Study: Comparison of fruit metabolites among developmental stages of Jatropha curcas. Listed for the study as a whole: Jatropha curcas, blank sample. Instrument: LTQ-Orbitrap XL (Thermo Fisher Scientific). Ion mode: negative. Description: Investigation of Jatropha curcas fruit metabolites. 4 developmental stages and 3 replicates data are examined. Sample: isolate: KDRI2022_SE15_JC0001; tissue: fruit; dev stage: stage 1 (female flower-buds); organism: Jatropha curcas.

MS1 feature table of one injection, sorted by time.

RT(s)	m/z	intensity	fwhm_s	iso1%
46	164.950	2.0e5	242	-
144	190.928	1.7e5	114	-
194	162.953	1.1e6	71	-
226	162.953	1.0e6	55	-
269	162.953	1.0e6	25	-
279	636.045	1.8e5	7	41
281	332.942	7.2e5	10	9
281	322.941	1.7e5	7	-
281	765.184	1.4e5	10	-
283	690.042	3.8e5	20	47
283	562.898	2.8e5	15	34
283	560.900	1.9e5	12	-
283	360.939	1.3e5	17	-
285	576.062	9.9e5	23	31
285	446.922	5.8e5	21	20
291	561.908	1.4e5	21	-
293	545.411	2.7e5	21	64
293	675.887	2.2e5	21	-
293	703.883	2.1e5	19	46
293	531.913	1.4e5	17	-
293	816.365	1.4e5	16	-
294	788.868	3.4e5	19	55
294	590.898	2.9e5	22	41
294	903.348	2.2e5	21	-
294	645.394	1.9e5	17	-
294	589.402	1.6e5	16	61
294	832.861	1.5e5	14	-
296	614.899	1.0e6	22	-
296	728.879	5.5e5	22	49
296	845.859	4.2e5	17	57
296	958.839	4.2e5	17	95
296	843.860	3.9e5	17	68
296	475.922	3.2e5	22	-
296	617.398	2.6e5	19	-
296	759.874	2.5e5	17	-
296	831.361	2.5e5	17	89
296	772.872	2.3e5	17	-
296	758.874	1.9e5	17	77
296	660.890	1.7e5	11	40
296	530.415	1.5e5	17	98
296	786.370	1.5e5	19	-
298	730.878	9.3e5	19	45
298	616.896	8.0e5	21	-
298	673.389	5.4e5	19	99
298	502.418	4.4e5	21	31
298	276.953	3.6e5	26	-
298	244.964	2.5e5	26	24
298	659.891	1.8e5	21	-
298	715.882	1.6e5	17	111
298	944.342	1.5e5	12	100
298	987.834	1.5e5	14	64
299	588.901	9.7e5	22	56
299	558.909	7.2e5	21	53
299	786.869	3.3e5	19	100
299	615.400	3.1e5	17	-
299	558.409	3.1e5	21	-
299	588.404	2.5e5	19	-
299	732.378	2.4e5	16	112
299	557.909	2.4e5	19	-
299	903.847	2.3e5	17	35
299	817.863	2.2e5	17	50
299	102.989	1.9e5	29	-
299	531.413	1.7e5	19	-
299	1015.830	1.7e5	19	104
299	476.919	1.6e5	22	-
299	842.860	1.6e5	17	-
299	1074.319	1.4e5	14	127
301	130.984	1.2e6	29	12
301	587.905	1.1e6	22	8
301	615.900	8.9e5	22	40
301	729.880	8.2e5	21	59
301	731.878	6.3e5	19	44
301	844.859	5.3e5	17	72
301	501.419	4.1e5	21	-
301	773.372	3.0e5	19	102
301	602.401	2.9e5	19	91
301	672.390	2.9e5	19	-
301	644.894	2.6e5	16	-
301	702.882	2.6e5	19	-
301	701.885	2.5e5	21	47
301	601.402	2.4e5	14	89
301	846.858	2.4e5	17	51
301	544.412	2.3e5	21	104
301	700.884	2.3e5	22	-
301	658.892	2.2e5	14	-
301	760.374	2.1e5	14	-
301	957.841	2.1e5	14	87
301	1072.820	2.1e5	12	77
301	587.405	2.1e5	17	-
301	900.849	2.0e5	17	125
301	618.893	2.0e5	21	-
301	816.863	1.9e5	21	-
301	829.862	1.9e5	19	131
301	645.894	1.9e5	14	82
301	671.889	1.9e5	17	-
301	945.341	1.8e5	14	93
301	887.352	1.7e5	12	139
301	543.911	1.7e5	21	-
301	487.422	1.5e5	17	85
301	815.865	1.5e5	17	-
